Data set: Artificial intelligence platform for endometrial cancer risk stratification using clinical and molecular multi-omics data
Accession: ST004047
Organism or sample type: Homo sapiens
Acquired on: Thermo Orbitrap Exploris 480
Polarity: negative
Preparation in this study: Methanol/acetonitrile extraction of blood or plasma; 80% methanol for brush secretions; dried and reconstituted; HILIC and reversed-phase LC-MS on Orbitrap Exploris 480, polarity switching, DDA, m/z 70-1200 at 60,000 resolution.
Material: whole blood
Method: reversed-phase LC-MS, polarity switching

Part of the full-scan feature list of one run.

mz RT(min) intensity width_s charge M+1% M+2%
240.085 4.23 9.3e5 6 1 12 -
363.120 4.23 8.7e5 3 1 22 -
261.007 4.24 8.4e5 4 - - -
79.957 4.24 5.8e5 6 - - -
130.059 4.25 7.8e5 4 - - -
158.119 4.28 3.0e6 4 1 9 -
132.082 4.28 1.0e6 4 1 11 -
100.934 4.29 1.6e6 3 - - -
115.921 4.29 1.2e6 5 - - -
103.040 4.29 1.1e6 5 - - -
240.122 4.29 8.8e5 4 - - -
83.025 4.29 6.3e5 31 - - -
343.140 4.31 2.4e6 6 1 18 -
115.076 4.31 7.1e5 3 - - -
216.049 4.33 6.5e5 15 - - -
174.002 4.33 6.4e5 16 - - -
146.025 4.34 1.4e6 5 1 10 -
215.002 4.35 6.8e6 7 1 9 -
116.929 4.35 4.1e6 7 - - -
135.045 4.35 7.5e5 6 - - -
370.186 4.35 6.4e5 3 2 38 -
283.082 4.36 6.2e5 7 1 16 -
146.966 4.38 2.2e6 14 - - -
115.921 4.38 1.4e6 5 - - -
274.070 4.39 1.7e6 7 1 15 -
277.044 4.39 1.2e6 6 - - -
401.240 4.40 1.4e6 4 1 20 -
167.035 4.40 1.1e6 7 1 11 -
100.934 4.41 2.0e6 11 - - -
275.104 4.41 9.3e5 5 - - -
387.026 4.41 8.9e5 37 - - -
143.071 4.41 5.7e5 7 - - -
294.005 4.42 1.4e6 4 1 15 -
296.980 4.42 1.2e6 3 - - -
83.013 4.42 8.9e5 2 - - -
79.957 4.43 1.1e6 3 - - -
398.086 4.43 7.2e5 3 - - -
418.021 4.44 2.1e6 5 1 22 -
295.043 4.44 1.7e6 11 - - -
172.098 4.44 1.0e6 5 - - -
259.118 4.44 5.8e5 4 - - -
589.051 4.45 6.3e6 3 1 24 7
169.014 4.45 1.1e6 3 - - -
325.041 4.45 1.0e6 5 1 32 -
465.035 4.45 7.5e5 3 - - -
71.014 4.45 6.7e5 4 - - -
449.057 4.45 5.9e5 4 1 46 -
182.022 4.45 5.9e5 4 - - -
341.019 4.46 3.0e6 5 1 12 -
240.988 4.46 2.3e6 5 1 9 34
766.835 4.46 1.7e6 5 2 90 -
387.034 4.46 1.7e6 3 1 21 -
347.036 4.46 1.3e6 5 1 15 -
423.022 4.46 1.1e6 4 - - -
81.035 4.46 9.2e5 3 - - -
251.017 4.46 8.1e5 7 - - -
595.068 4.46 7.9e5 3 - - -
181.014 4.46 6.7e5 4 - - -
197.009 4.46 5.8e5 3 - - -
245.012 4.49 7.5e5 4 - - -
121.029 4.50 1.8e6 8 1 10 -
234.976 4.50 9.1e5 56 - - -
604.315 4.50 7.2e5 3 2 73 -
316.167 4.51 7.6e5 4 - - -
350.151 4.51 5.8e5 4 - - -
116.929 4.52 4.6e6 12 - - -
96.970 4.52 1.8e6 7 - - -
107.050 4.52 1.7e6 4 1 8 -
151.040 4.53 1.2e6 5 1 9 -
103.040 4.53 1.2e6 19 - - -
225.124 4.53 7.0e5 4 - - -
96.960 4.55 2.1e6 21 - - -
243.135 4.55 2.1e6 5 1 12 -
357.029 4.55 9.8e5 5 - - -
165.056 4.57 4.9e6 7 1 9 -
313.065 4.57 2.3e6 3 - - -
206.082 4.58 1.9e6 5 1 18 -
115.921 4.58 1.7e6 13 - - -
147.045 4.58 7.7e5 6 - - -
79.957 4.58 6.7e5 9 - - -
201.113 4.59 1.7e6 4 1 10 9
296.980 4.59 6.7e5 10 - - -
202.051 4.60 9.0e5 11 1 10 -
269.961 4.60 8.4e5 7 - - -
118.969 4.60 8.1e5 5 - - -
192.959 4.61 2.0e6 31 - - -
202.108 4.61 1.2e6 8 1 13 -
604.316 4.62 1.2e6 4 2 63 -
186.114 4.63 3.1e6 4 1 7 -
116.972 4.64 3.4e6 13 - - -
268.801 4.64 2.2e6 4 - - -
270.798 4.64 1.2e6 4 - - -
284.775 4.64 7.4e5 5 - - -
94.925 4.65 6.8e6 7 - - -
96.960 4.65 1.7e6 3 - - -
96.922 4.65 1.2e6 5 - - -
266.804 4.65 1.1e6 7 - - -
119.947 4.65 1.1e6 13 - - -
118.969 4.65 1.1e6 8 - - -
194.956 4.65 7.2e5 16 - - -
